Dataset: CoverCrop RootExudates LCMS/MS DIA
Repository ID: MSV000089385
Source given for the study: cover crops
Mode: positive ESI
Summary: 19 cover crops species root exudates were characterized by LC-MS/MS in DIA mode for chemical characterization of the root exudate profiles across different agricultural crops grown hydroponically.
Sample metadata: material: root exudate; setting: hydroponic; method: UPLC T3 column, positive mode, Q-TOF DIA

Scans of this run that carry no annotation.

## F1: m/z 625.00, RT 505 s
429.189;999 | 207.065;971 | 311.127;760 | 173.060;725 | 619.181;694 | 265.108;645 | 305.110;569 | 149.023;559 | 413.123;493 | 599.263;436

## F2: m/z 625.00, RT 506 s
207.066;999 | 311.127;842 | 429.188;799 | 619.181;706 | 265.108;646 | 305.109;612 | 149.024;597 | 173.060;575 | 599.263;507 | 413.123;481

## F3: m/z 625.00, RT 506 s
207.065;999 | 311.127;942 | 619.181;724 | 305.110;673 | 265.108;586 | 429.188;559 | 149.023;558 | 599.263;543 | 413.123;504 | 173.059;388

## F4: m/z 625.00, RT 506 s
311.127;999 | 207.066;911 | 305.109;699 | 619.181;669 | 599.264;597 | 265.108;576 | 149.023;535 | 413.123;463 | 429.188;426 | 279.094;384

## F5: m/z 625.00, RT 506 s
311.127;999 | 207.066;844 | 305.110;728 | 599.263;611 | 619.181;603 | 265.107;503 | 149.024;494 | 413.123;430 | 429.189;412 | 279.094;381

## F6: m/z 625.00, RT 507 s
311.127;999 | 207.066;771 | 305.110;696 | 429.188;592 | 599.263;586 | 619.181;577 | 149.023;467 | 173.060;467 | 265.108;417 | 413.123;388

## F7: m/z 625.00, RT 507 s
311.127;999 | 429.188;969 | 207.066;733 | 173.060;696 | 305.109;686 | 599.263;586 | 619.181;551 | 149.023;443 | 265.109;403 | 201.046;393

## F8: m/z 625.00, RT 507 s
429.188;999 | 311.127;749 | 173.060;715 | 305.110;526 | 207.065;517 | 599.263;434 | 105.034;386 | 619.181;380 | 149.024;324 | 265.110;290

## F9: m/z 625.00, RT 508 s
429.188;999 | 173.060;666 | 311.127;600 | 305.110;417 | 207.066;404 | 599.263;368 | 105.034;361 | 619.182;282 | 149.024;245 | 265.110;239

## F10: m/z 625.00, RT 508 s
429.189;999 | 173.060;635 | 311.127;577 | 305.110;401 | 105.034;357 | 207.066;355 | 599.263;351 | 621.417;279 | 279.094;237 | 201.047;233

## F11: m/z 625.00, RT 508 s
429.188;999 | 311.127;670 | 173.060;629 | 305.110;465 | 276.102;451 | 423.199;407 | 599.263;399 | 621.417;391 | 207.066;357 | 105.034;346

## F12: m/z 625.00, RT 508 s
276.102;999 | 429.189;735 | 423.199;659 | 311.127;654 | 305.110;476 | 173.060;439 | 621.417;436 | 599.263;384 | 207.065;299 | 105.034;263
